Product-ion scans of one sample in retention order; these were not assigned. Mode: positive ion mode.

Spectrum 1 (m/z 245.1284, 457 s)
217.1331 (rel. int. 999) 120.0807 (rel. int. 691) 70.0652 (rel. int. 45) 200.1067 (rel. int. 45) 131.0491 (rel. int. 39)

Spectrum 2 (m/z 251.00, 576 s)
174.9921 (rel. int. 999) 98.9843 (rel. int. 665) 204.1612 (rel. int. 171) 204.2464 (rel. int. 42) 198.9433 (rel. int. 34) 161.1447 (rel. int. 31) 204.0777 (rel. int. 25) 172.1792 (rel. int. 24) 108.9885 (rel. int. 21) 61.8964 (rel. int. 20)

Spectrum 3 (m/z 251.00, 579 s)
174.9921 (rel. int. 999) 98.9842 (rel. int. 690) 204.1622 (rel. int. 173) 204.0772 (rel. int. 38) 204.2469 (rel. int. 38) 216.0177 (rel. int. 25) 198.9566 (rel. int. 24) 221.7607 (rel. int. 24) 225.0201 (rel. int. 22) 91.0098 (rel. int. 22) 215.1263 (rel. int. 22) 164.9269 (rel. int. 21) 124.9681 (rel. int. 21) 80.0014 (rel. int. 20) 227.0402 (rel. int. 20) 94.0446 (rel. int. 20)

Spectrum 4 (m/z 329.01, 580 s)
252.9970 (rel. int. 999) 251.0001 (rel. int. 548) 174.9921 (rel. int. 332) 176.9891 (rel. int. 167) 98.9843 (rel. int. 153) 273.8185 (rel. int. 104) 204.1602 (rel. int. 77) 252.0032 (rel. int. 64) 204.2449 (rel. int. 22)

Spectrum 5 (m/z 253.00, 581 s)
98.9843 (rel. int. 999) 174.9922 (rel. int. 698) 176.9892 (rel. int. 673) 204.1617 (rel. int. 363) 204.2467 (rel. int. 73) 175.9948 (rel. int. 57) 217.7734 (rel. int. 50) 130.8422 (rel. int. 43) 79.9826 (rel. int. 43) 248.2789 (rel. int. 43) 172.9098 (rel. int. 43) 109.0519 (rel. int. 42) 70.0218 (rel. int. 40) 160.2083 (rel. int. 39) 165.8732 (rel. int. 37)

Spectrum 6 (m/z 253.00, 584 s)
98.9842 (rel. int. 999) 176.9890 (rel. int. 712) 174.9921 (rel. int. 658) 204.1638 (rel. int. 339) 204.0788 (rel. int. 70) 161.1499 (rel. int. 63) 198.9496 (rel. int. 48) 129.1335 (rel. int. 47) 171.1118 (rel. int. 46) 111.9061 (rel. int. 42) 126.9825 (rel. int. 42) 204.0551 (rel. int. 41) 103.0664 (rel. int. 41) 85.0110 (rel. int. 41) 66.8991 (rel. int. 40) 238.1832 (rel. int. 40)

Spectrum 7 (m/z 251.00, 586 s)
174.9922 (rel. int. 999) 98.9843 (rel. int. 769) 204.1608 (rel. int. 186) 204.2454 (rel. int. 33) 193.0031 (rel. int. 31) 161.1524 (rel. int. 30) 198.9531 (rel. int. 28) 204.0757 (rel. int. 27) 196.0816 (rel. int. 24) 163.9563 (rel. int. 22) 72.0331 (rel. int. 21) 94.8580 (rel. int. 21) 81.9948 (rel. int. 21) 63.9798 (rel. int. 21) 58.9601 (rel. int. 20)

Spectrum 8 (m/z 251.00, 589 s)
174.9921 (rel. int. 999) 98.9843 (rel. int. 720) 204.1620 (rel. int. 178) 204.2473 (rel. int. 39) 204.0777 (rel. int. 36) 146.1410 (rel. int. 26) 159.9513 (rel. int. 25) 150.9140 (rel. int. 23) 183.2342 (rel. int. 22) 208.9669 (rel. int. 21) 68.8790 (rel. int. 20)

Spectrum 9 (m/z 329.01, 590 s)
252.9967 (rel. int. 999) 250.9997 (rel. int. 541) 174.9919 (rel. int. 317) 176.9888 (rel. int. 172) 98.9841 (rel. int. 135) 273.8178 (rel. int. 98) 204.1595 (rel. int. 82) 252.0032 (rel. int. 75)

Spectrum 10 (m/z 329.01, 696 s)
252.9972 (rel. int. 999) 251.0002 (rel. int. 543) 174.9922 (rel. int. 365) 176.9892 (rel. int. 140) 98.9843 (rel. int. 136) 273.8183 (rel. int. 119) 204.1534 (rel. int. 85) 252.0042 (rel. int. 79) 204.0684 (rel. int. 23) 198.9466 (rel. int. 20)

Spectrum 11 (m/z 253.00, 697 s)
98.9843 (rel. int. 999) 176.9892 (rel. int. 729) 174.9921 (rel. int. 728) 204.1540 (rel. int. 367) 204.0693 (rel. int. 83) 204.2389 (rel. int. 78) 161.1471 (rel. int. 69) 198.9458 (rel. int. 56) 84.9399 (rel. int. 49) 85.0602 (rel. int. 48) 64.9154 (rel. int. 47) 61.0904 (rel. int. 46) 117.0784 (rel. int. 44) 82.8899 (rel. int. 44) 188.9191 (rel. int. 43) 167.0352 (rel. int. 43) 86.8831 (rel. int. 42) 55.9294 (rel. int. 41)

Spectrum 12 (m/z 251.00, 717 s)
174.9921 (rel. int. 999) 98.9842 (rel. int. 739) 204.1483 (rel. int. 189) 245.1105 (rel. int. 33) 204.0634 (rel. int. 31) 204.2338 (rel. int. 29) 198.9555 (rel. int. 27) 208.8355 (rel. int. 27) 183.2109 (rel. int. 26) 202.9459 (rel. int. 26) 98.9221 (rel. int. 25) 139.8927 (rel. int. 25) 174.1979 (rel. int. 25) 85.0758 (rel. int. 25) 88.9919 (rel. int. 24) 194.0522 (rel. int. 23) 94.9716 (rel. int. 23) 159.1790 (rel. int. 22)

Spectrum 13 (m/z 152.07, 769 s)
124.0759 (rel. int. 999) 120.0446 (rel. int. 384) 138.0552 (rel. int. 221) 108.0809 (rel. int. 60) 89.0599 (rel. int. 51) 152.0704 (rel. int. 37) 133.0863 (rel. int. 27) 139.0049 (rel. int. 21)

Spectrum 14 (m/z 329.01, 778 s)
252.9967 (rel. int. 999) 250.9998 (rel. int. 574) 174.9920 (rel. int. 346) 176.9889 (rel. int. 169) 98.9842 (rel. int. 138) 204.1522 (rel. int. 83) 252.0029 (rel. int. 73) 272.2755 (rel. int. 23) 311.2212 (rel. int. 22) 272.0862 (rel. int. 21)

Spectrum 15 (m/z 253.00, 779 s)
98.9843 (rel. int. 999) 174.9921 (rel. int. 702) 176.9890 (rel. int. 662) 204.1526 (rel. int. 370) 244.9487 (rel. int. 69) 161.1685 (rel. int. 61) 175.9954 (rel. int. 58) 198.9728 (rel. int. 52) 79.8954 (rel. int. 50) 56.0436 (rel. int. 49) 225.1424 (rel. int. 46) 115.9359 (rel. int. 43) 162.9419 (rel. int. 41) 135.9049 (rel. int. 39)

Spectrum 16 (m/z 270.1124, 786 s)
242.1171 (rel. int. 999) 238.0859 (rel. int. 275) 210.0912 (rel. int. 109)

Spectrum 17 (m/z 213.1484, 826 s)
149.1323 (rel. int. 999) 177.1272 (rel. int. 800) 213.1482 (rel. int. 741) 159.1167 (rel. int. 585) 135.1167 (rel. int. 273) 133.1011 (rel. int. 182) 81.0699 (rel. int. 122) 204.1515 (rel. int. 71) 93.0699 (rel. int. 70) 95.0855 (rel. int. 65) 67.0543 (rel. int. 62) 111.0805 (rel. int. 60) 97.0648 (rel. int. 47) 85.0648 (rel. int. 37) 121.1011 (rel. int. 37) 117.0701 (rel. int. 36) 99.0804 (rel. int. 35) 131.0855 (rel. int. 33)

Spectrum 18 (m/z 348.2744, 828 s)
213.1470 (rel. int. 999) 295.2246 (rel. int. 597) 173.1161 (rel. int. 353) 155.1057 (rel. int. 289) 277.2144 (rel. int. 123) 313.2351 (rel. int. 105) 177.1262 (rel. int. 61) 149.1316 (rel. int. 53) 109.1006 (rel. int. 50) 159.1159 (rel. int. 42) 330.2616 (rel. int. 30) 135.1160 (rel. int. 24) 204.1541 (rel. int. 22)

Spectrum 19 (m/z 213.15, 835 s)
195.1375 (rel. int. 999) 204.1538 (rel. int. 194) 149.1322 (rel. int. 138) 177.1270 (rel. int. 117) 213.1481 (rel. int. 59) 159.1171 (rel. int. 42) 204.0694 (rel. int. 36) 135.1168 (rel. int. 35) 204.2384 (rel. int. 33) 161.1566 (rel. int. 31) 125.8724 (rel. int. 28) 69.0058 (rel. int. 27) 120.0148 (rel. int. 27) 53.9035 (rel. int. 25) 90.0824 (rel. int. 25) 184.0135 (rel. int. 25) 175.9926 (rel. int. 24) 79.9799 (rel. int. 24)

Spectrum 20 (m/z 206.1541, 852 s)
122.0963 (rel. int. 999) 105.0698 (rel. int. 553) 206.1536 (rel. int. 389)

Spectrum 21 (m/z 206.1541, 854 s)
122.0963 (rel. int. 999) 105.0699 (rel. int. 570) 206.1537 (rel. int. 295)

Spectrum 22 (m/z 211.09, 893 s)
211.0864 (rel. int. 999) 193.0759 (rel. int. 246) 169.0759 (rel. int. 152) 185.0709 (rel. int. 40) 183.1492 (rel. int. 14) 204.1566 (rel. int. 13)

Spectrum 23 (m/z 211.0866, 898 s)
211.0864 (rel. int. 999) 169.0759 (rel. int. 767) 185.0708 (rel. int. 171) 183.1491 (rel. int. 153) 204.1604 (rel. int. 88) 193.1221 (rel. int. 80) 194.0793 (rel. int. 46) 86.0964 (rel. int. 27) 193.1582 (rel. int. 27) 204.0751 (rel. int. 24) 170.0791 (rel. int. 22) 175.1474 (rel. int. 18) 193.1926 (rel. int. 18) 194.1180 (rel. int. 17) 161.1504 (rel. int. 16) 138.1281 (rel. int. 16)

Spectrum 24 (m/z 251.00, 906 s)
174.9924 (rel. int. 999) 98.9844 (rel. int. 752) 204.1592 (rel. int. 223) 204.0745 (rel. int. 58) 204.2435 (rel. int. 43) 161.1483 (rel. int. 36) 198.9487 (rel. int. 33) 193.9052 (rel. int. 32) 216.8639 (rel. int. 32) 183.1599 (rel. int. 29) 161.1362 (rel. int. 28) 199.9011 (rel. int. 26) 86.9131 (rel. int. 26) 58.9288 (rel. int. 26) 64.9084 (rel. int. 25) 146.1333 (rel. int. 25) 171.1496 (rel. int. 24) 234.8791 (rel. int. 24)

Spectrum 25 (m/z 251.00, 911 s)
174.9921 (rel. int. 999) 98.9843 (rel. int. 697) 204.1561 (rel. int. 193) 204.0715 (rel. int. 44) 116.9955 (rel. int. 30) 57.0458 (rel. int. 27) 160.0796 (rel. int. 26) 73.9507 (rel. int. 25) 205.1895 (rel. int. 25) 160.0235 (rel. int. 24) 67.9231 (rel. int. 23) 202.1683 (rel. int. 23) 98.8975 (rel. int. 23) 213.1458 (rel. int. 23) 176.9371 (rel. int. 23)

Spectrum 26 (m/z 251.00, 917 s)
174.9922 (rel. int. 999) 98.9843 (rel. int. 662) 204.1566 (rel. int. 203) 198.9417 (rel. int. 40) 204.0716 (rel. int. 35) 204.2409 (rel. int. 34) 130.9385 (rel. int. 28) 178.1308 (rel. int. 27) 148.9821 (rel. int. 27) 214.9357 (rel. int. 26) 59.9950 (rel. int. 26) 75.9131 (rel. int. 25) 177.9185 (rel. int. 25) 161.1507 (rel. int. 25) 225.8562 (rel. int. 23) 87.0475 (rel. int. 22) 205.2038 (rel. int. 22) 154.1588 (rel. int. 21)

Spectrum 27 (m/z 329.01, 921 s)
252.9969 (rel. int. 999) 250.9999 (rel. int. 498) 174.9921 (rel. int. 314) 176.9890 (rel. int. 145) 273.8181 (rel. int. 130) 98.9842 (rel. int. 126) 204.1566 (rel. int. 90) 252.0033 (rel. int. 73) 311.2212 (rel. int. 50) 293.2112 (rel. int. 23) 284.0778 (rel. int. 22) 204.2416 (rel. int. 20)

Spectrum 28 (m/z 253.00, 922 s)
98.9843 (rel. int. 999) 174.9921 (rel. int. 703) 176.9891 (rel. int. 697) 204.1590 (rel. int. 422) 204.2444 (rel. int. 95) 161.1718 (rel. int. 65) 201.2251 (rel. int. 64) 202.1569 (rel. int. 55) 232.8992 (rel. int. 53) 94.8569 (rel. int. 50) 65.9998 (rel. int. 48) 57.9560 (rel. int. 41)

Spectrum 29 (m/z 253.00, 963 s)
98.9844 (rel. int. 999) 176.9892 (rel. int. 693) 174.9923 (rel. int. 670) 204.1550 (rel. int. 440) 204.0710 (rel. int. 89) 204.2393 (rel. int. 80) 201.2333 (rel. int. 73) 66.9938 (rel. int. 61) 198.9627 (rel. int. 61) 85.8893 (rel. int. 58) 146.9110 (rel. int. 58) 64.0317 (rel. int. 57) 247.9266 (rel. int. 56) 58.9917 (rel. int. 52) 99.8565 (rel. int. 51) 156.9112 (rel. int. 50) 96.0041 (rel. int. 49) 64.9433 (rel. int. 45)

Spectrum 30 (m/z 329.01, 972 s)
252.9970 (rel. int. 999) 250.9999 (rel. int. 505) 174.9921 (rel. int. 313) 176.9891 (rel. int. 156) 273.8181 (rel. int. 136) 98.9842 (rel. int. 110) 204.1561 (rel. int. 93) 252.0031 (rel. int. 79) 204.2404 (rel. int. 29) 284.0775 (rel. int. 23) 311.2203 (rel. int. 23)

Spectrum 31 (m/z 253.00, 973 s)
98.9843 (rel. int. 999) 174.9922 (rel. int. 727) 176.9893 (rel. int. 695) 204.1572 (rel. int. 439) 204.0736 (rel. int. 96) 198.9456 (rel. int. 80) 204.2421 (rel. int. 74) 171.9526 (rel. int. 70) 236.9852 (rel. int. 61) 104.9530 (rel. int. 58) 193.0047 (rel. int. 58) 62.9329 (rel. int. 54) 223.9086 (rel. int. 53) 73.9058 (rel. int. 52) 102.0156 (rel. int. 52) 183.9466 (rel. int. 52) 156.0950 (rel. int. 52) 74.0745 (rel. int. 52)

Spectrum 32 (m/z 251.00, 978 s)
174.9921 (rel. int. 999) 98.9843 (rel. int. 670) 204.1547 (rel. int. 209) 204.0701 (rel. int. 54) 198.9417 (rel. int. 38) 103.8717 (rel. int. 37) 193.0011 (rel. int. 34) 161.1419 (rel. int. 33) 104.0813 (rel. int. 33) 204.2400 (rel. int. 32) 103.8654 (rel. int. 27) 202.1663 (rel. int. 27) 173.9095 (rel. int. 27) 65.0300 (rel. int. 26) 201.1999 (rel. int. 26) 189.2017 (rel. int. 25) 115.1358 (rel. int. 25) 110.1449 (rel. int. 24)

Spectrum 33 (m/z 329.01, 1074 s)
252.9968 (rel. int. 999) 251.0000 (rel. int. 526) 174.9920 (rel. int. 339) 176.9890 (rel. int. 175) 98.9842 (rel. int. 155) 252.0032 (rel. int. 74) 273.8184 (rel. int. 39) 204.1546 (rel. int. 29)

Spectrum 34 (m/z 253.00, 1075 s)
98.9843 (rel. int. 999) 174.9921 (rel. int. 663) 176.9891 (rel. int. 643) 204.1540 (rel. int. 114) 175.9952 (rel. int. 42) 116.9946 (rel. int. 29) 198.9428 (rel. int. 23) 204.2391 (rel. int. 21)

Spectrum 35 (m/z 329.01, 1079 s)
252.9969 (rel. int. 999) 251.0000 (rel. int. 568) 174.9920 (rel. int. 329) 176.9890 (rel. int. 174) 98.9842 (rel. int. 151) 252.0033 (rel. int. 74) 204.1523 (rel. int. 40) 273.8174 (rel. int. 40)

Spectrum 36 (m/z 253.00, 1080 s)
98.9843 (rel. int. 999) 176.9891 (rel. int. 704) 174.9921 (rel. int. 607) 204.1538 (rel. int. 152) 148.1947 (rel. int. 25) 204.0692 (rel. int. 24) 175.9955 (rel. int. 23) 102.0107 (rel. int. 22) 68.0171 (rel. int. 22) 240.9402 (rel. int. 22) 251.1412 (rel. int. 21)

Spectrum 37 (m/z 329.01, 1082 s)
252.9970 (rel. int. 999) 251.0001 (rel. int. 542) 174.9921 (rel. int. 320) 176.9892 (rel. int. 156) 98.9843 (rel. int. 138) 252.0033 (rel. int. 78) 273.8186 (rel. int. 55) 204.1542 (rel. int. 42)

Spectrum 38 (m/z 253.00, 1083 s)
98.9843 (rel. int. 999) 174.9921 (rel. int. 683) 176.9891 (rel. int. 606) 204.1556 (rel. int. 192) 175.9954 (rel. int. 47) 204.2406 (rel. int. 44) 204.0710 (rel. int. 30) 99.9030 (rel. int. 30) 117.1411 (rel. int. 27) 100.8522 (rel. int. 27) 244.7622 (rel. int. 27) 95.0744 (rel. int. 24) 245.0357 (rel. int. 24) 69.9956 (rel. int. 23) 184.9666 (rel. int. 22) 60.9867 (rel. int. 21) 114.1546 (rel. int. 20)

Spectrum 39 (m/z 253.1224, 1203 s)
105.0335 (rel. int. 999) 204.1569 (rel. int. 331) 197.1172 (rel. int. 132) 98.9844 (rel. int. 93) 176.9890 (rel. int. 80) 235.1694 (rel. int. 78) 235.2059 (rel. int. 70) 204.2403 (rel. int. 68) 198.9465 (rel. int. 60) 161.1460 (rel. int. 56) 247.0830 (rel. int. 54) 111.9070 (rel. int. 49) 211.9487 (rel. int. 44) 78.8720 (rel. int. 40) 89.0559 (rel. int. 38) 134.8929 (rel. int. 38) 117.0272 (rel. int. 36) 63.0129 (rel. int. 35)

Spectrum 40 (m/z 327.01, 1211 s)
251.0000 (rel. int. 999) 174.9922 (rel. int. 300) 273.8187 (rel. int. 100) 204.1544 (rel. int. 83) 98.9843 (rel. int. 81)

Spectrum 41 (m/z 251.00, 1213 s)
174.9920 (rel. int. 999) 98.9842 (rel. int. 700) 204.1580 (rel. int. 246) 204.2426 (rel. int. 53) 193.0020 (rel. int. 40) 204.0730 (rel. int. 38) 226.9906 (rel. int. 34) 165.9490 (rel. int. 33) 233.1842 (rel. int. 32) 140.1497 (rel. int. 31) 109.9692 (rel. int. 30) 101.1376 (rel. int. 29) 123.1305 (rel. int. 29) 161.1665 (rel. int. 29) 86.0044 (rel. int. 29) 164.0712 (rel. int. 29) 91.0846 (rel. int. 28) 86.9092 (rel. int. 27)

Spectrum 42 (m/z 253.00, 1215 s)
98.9842 (rel. int. 999) 174.9920 (rel. int. 603) 176.9891 (rel. int. 521) 204.1558 (rel. int. 464) 204.2416 (rel. int. 95) 198.9529 (rel. int. 83) 211.9833 (rel. int. 54) 108.0115 (rel. int. 53) 142.0212 (rel. int. 53) 120.0063 (rel. int. 52) 143.8749 (rel. int. 49) 68.0023 (rel. int. 49) 173.2200 (rel. int. 46)

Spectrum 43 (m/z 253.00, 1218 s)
98.9844 (rel. int. 999) 176.9894 (rel. int. 673) 174.9922 (rel. int. 627) 204.1589 (rel. int. 465) 204.0737 (rel. int. 104) 204.2437 (rel. int. 91) 146.9572 (rel. int. 74) 242.8088 (rel. int. 72) 161.1574 (rel. int. 69) 89.1164 (rel. int. 66) 86.8817 (rel. int. 61) 96.0777 (rel. int. 60) 213.9633 (rel. int. 56) 148.9959 (rel. int. 55) 222.2265 (rel. int. 55) 176.9236 (rel. int. 53) 77.0531 (rel. int. 53)

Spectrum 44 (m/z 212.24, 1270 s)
212.2370 (rel. int. 999) 204.1545 (rel. int. 494) 204.2396 (rel. int. 105) 204.0704 (rel. int. 101) 198.9614 (rel. int. 101) 161.1600 (rel. int. 97) 65.9324 (rel. int. 69) 53.9316 (rel. int. 63) 96.0052 (rel. int. 62) 116.9518 (rel. int. 60) 66.9055 (rel. int. 59) 66.9456 (rel. int. 57) 173.1437 (rel. int. 55) 64.0289 (rel. int. 54) 113.1367 (rel. int. 54) 119.0178 (rel. int. 54) 198.9197 (rel. int. 52)

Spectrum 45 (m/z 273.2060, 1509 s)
259.1899 (rel. int. 999) 217.1431 (rel. int. 542) 203.1274 (rel. int. 300) 185.1170 (rel. int. 81) 139.1117 (rel. int. 42) 149.0961 (rel. int. 32) 121.1012 (rel. int. 21)

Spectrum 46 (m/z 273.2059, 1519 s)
259.1899 (rel. int. 999) 217.1431 (rel. int. 557) 203.1274 (rel. int. 321) 185.1170 (rel. int. 90) 139.1117 (rel. int. 48) 149.0961 (rel. int. 36) 121.1012 (rel. int. 26)

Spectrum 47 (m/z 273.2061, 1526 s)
259.1905 (rel. int. 999) 217.1436 (rel. int. 509) 203.1279 (rel. int. 312) 204.1576 (rel. int. 74) 185.1174 (rel. int. 74) 139.1120 (rel. int. 35) 215.0472 (rel. int. 32) 149.0964 (rel. int. 29)

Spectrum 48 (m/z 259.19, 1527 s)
259.1906 (rel. int. 999) 203.1279 (rel. int. 388) 204.1580 (rel. int. 374) 251.8078 (rel. int. 82) 185.1176 (rel. int. 69) 204.2436 (rel. int. 62) 204.0732 (rel. int. 59) 161.1584 (rel. int. 53) 186.7977 (rel. int. 52) 137.8701 (rel. int. 50) 105.9160 (rel. int. 48) 196.9515 (rel. int. 48) 130.0448 (rel. int. 46) 196.8773 (rel. int. 46) 189.9142 (rel. int. 46) 116.0383 (rel. int. 44) 132.0569 (rel. int. 41) 134.0004 (rel. int. 41)

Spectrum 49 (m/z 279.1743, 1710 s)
133.0648 (rel. int. 999) 149.0233 (rel. int. 834) 204.1510 (rel. int. 132) 167.0339 (rel. int. 110) 173.0959 (rel. int. 89) 205.0855 (rel. int. 64) 273.8185 (rel. int. 41) 222.9696 (rel. int. 34) 134.0685 (rel. int. 33) 272.3085 (rel. int. 29) 204.2354 (rel. int. 29) 272.1499 (rel. int. 28) 271.9171 (rel. int. 28) 204.0666 (rel. int. 27) 272.2155 (rel. int. 26)

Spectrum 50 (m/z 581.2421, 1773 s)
525.1802 (rel. int. 999) 526.1828 (rel. int. 142) 273.8186 (rel. int. 109) 204.1491 (rel. int. 80) 469.1173 (rel. int. 76) 251.7961 (rel. int. 20)

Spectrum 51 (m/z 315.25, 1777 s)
259.1899 (rel. int. 999) 203.1274 (rel. int. 358) 185.1171 (rel. int. 100) 273.8178 (rel. int. 29) 204.1503 (rel. int. 25) 139.1118 (rel. int. 24)

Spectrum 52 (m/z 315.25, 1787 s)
259.1897 (rel. int. 999) 203.1273 (rel. int. 419) 185.1170 (rel. int. 114) 139.1117 (rel. int. 33)

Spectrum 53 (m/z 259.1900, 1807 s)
259.1900 (rel. int. 999) 204.1522 (rel. int. 418) 203.1276 (rel. int. 381) 204.0671 (rel. int. 83) 251.8221 (rel. int. 71) 204.2364 (rel. int. 70) 252.7210 (rel. int. 63) 198.9770 (rel. int. 60) 185.8489 (rel. int. 57) 240.9954 (rel. int. 55) 198.1071 (rel. int. 54) 125.1097 (rel. int. 53) 183.1485 (rel. int. 52) 146.1597 (rel. int. 51) 150.1714 (rel. int. 48) 100.0716 (rel. int. 48) 207.9865 (rel. int. 44)

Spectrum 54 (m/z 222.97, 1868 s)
160.9765 (rel. int. 999) 204.1465 (rel. int. 476) 124.9999 (rel. int. 155) 98.9843 (rel. int. 147) 161.1512 (rel. int. 91) 204.2316 (rel. int. 86) 198.9494 (rel. int. 80) 204.0620 (rel. int. 72) 178.9871 (rel. int. 64) 129.9310 (rel. int. 60) 174.8471 (rel. int. 59) 133.8766 (rel. int. 59) 92.8948 (rel. int. 56) 173.0363 (rel. int. 56) 148.9372 (rel. int. 56) 140.8669 (rel. int. 53) 105.9414 (rel. int. 52) 109.1027 (rel. int. 52)

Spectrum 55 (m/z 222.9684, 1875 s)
160.9763 (rel. int. 999) 204.1479 (rel. int. 430) 125.0001 (rel. int. 106) 204.0632 (rel. int. 93) 98.9843 (rel. int. 90) 204.2322 (rel. int. 75) 198.9536 (rel. int. 75) 161.1541 (rel. int. 62) 111.9454 (rel. int. 57) 141.0759 (rel. int. 56) 66.0816 (rel. int. 55) 161.8086 (rel. int. 55) 158.9499 (rel. int. 55) 85.0446 (rel. int. 53) 66.9524 (rel. int. 52) 93.0683 (rel. int. 52) 170.9254 (rel. int. 50) 160.0685 (rel. int. 49)

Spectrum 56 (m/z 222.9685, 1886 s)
160.9763 (rel. int. 999) 204.1454 (rel. int. 472) 124.9999 (rel. int. 110) 98.9842 (rel. int. 100) 204.2301 (rel. int. 98) 204.0617 (rel. int. 84) 120.9014 (rel. int. 63) 206.0717 (rel. int. 60) 161.1461 (rel. int. 60) 221.0693 (rel. int. 59) 108.0398 (rel. int. 56) 196.8748 (rel. int. 56) 121.0941 (rel. int. 54) 62.0533 (rel. int. 54) 176.0551 (rel. int. 54) 161.1419 (rel. int. 53) 61.9498 (rel. int. 53) 107.8711 (rel. int. 51)

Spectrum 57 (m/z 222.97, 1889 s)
160.9763 (rel. int. 999) 204.1464 (rel. int. 531) 124.9998 (rel. int. 189) 98.9842 (rel. int. 138) 198.9445 (rel. int. 128) 133.1783 (rel. int. 88) 204.0618 (rel. int. 86) 176.0126 (rel. int. 78) 208.1008 (rel. int. 77) 131.0161 (rel. int. 71) 221.0118 (rel. int. 67) 99.0287 (rel. int. 66) 169.8434 (rel. int. 66) 52.9898 (rel. int. 60) 144.9392 (rel. int. 60) 117.1054 (rel. int. 57)

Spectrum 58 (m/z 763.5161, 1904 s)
507.2757 (rel. int. 999) 204.1480 (rel. int. 504) 763.5151 (rel. int. 490) 508.2811 (rel. int. 177) 273.8178 (rel. int. 144) 644.6375 (rel. int. 134) 272.0401 (rel. int. 127) 272.1363 (rel. int. 120) 271.8765 (rel. int. 119) 272.3144 (rel. int. 118) 272.1511 (rel. int. 107) 204.2334 (rel. int. 105) 284.0780 (rel. int. 103) 447.6688 (rel. int. 100) 251.8124 (rel. int. 99) 272.2457 (rel. int. 97) 204.0638 (rel. int. 92) 273.0502 (rel. int. 88)

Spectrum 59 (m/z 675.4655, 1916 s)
419.2242 (rel. int. 999) 273.8180 (rel. int. 496) 204.1472 (rel. int. 426) 675.4613 (rel. int. 194) 420.2281 (rel. int. 187) 644.6152 (rel. int. 107) 204.0621 (rel. int. 102) 204.2313 (rel. int. 84) 284.0790 (rel. int. 83) 251.7985 (rel. int. 72) 671.1808 (rel. int. 71) 198.9532 (rel. int. 71) 418.3664 (rel. int. 68) 373.1715 (rel. int. 58) 441.2514 (rel. int. 57) 479.7870 (rel. int. 56) 236.7826 (rel. int. 56) 319.1335 (rel. int. 54)

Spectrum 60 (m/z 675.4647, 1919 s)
419.2244 (rel. int. 999) 273.8179 (rel. int. 494) 204.1468 (rel. int. 357) 675.4637 (rel. int. 330) 420.2283 (rel. int. 128) 284.0784 (rel. int. 101) 644.6246 (rel. int. 98) 204.2318 (rel. int. 78) 204.0626 (rel. int. 77) 447.6560 (rel. int. 75) 587.4119 (rel. int. 75) 328.9059 (rel. int. 65) 264.1040 (rel. int. 61) 356.0281 (rel. int. 57) 405.7236 (rel. int. 57) 652.1089 (rel. int. 56) 593.5719 (rel. int. 54) 666.7626 (rel. int. 52)

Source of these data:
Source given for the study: Bacteria
MS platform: LTQ Orbitrap
Sample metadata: method: LTQ Orbitrap positive mode; strain: isolate KP062; material: fermentation extract (cells and resin, ethyl acetate); medium: ISP-2 broth with sea salt
Study: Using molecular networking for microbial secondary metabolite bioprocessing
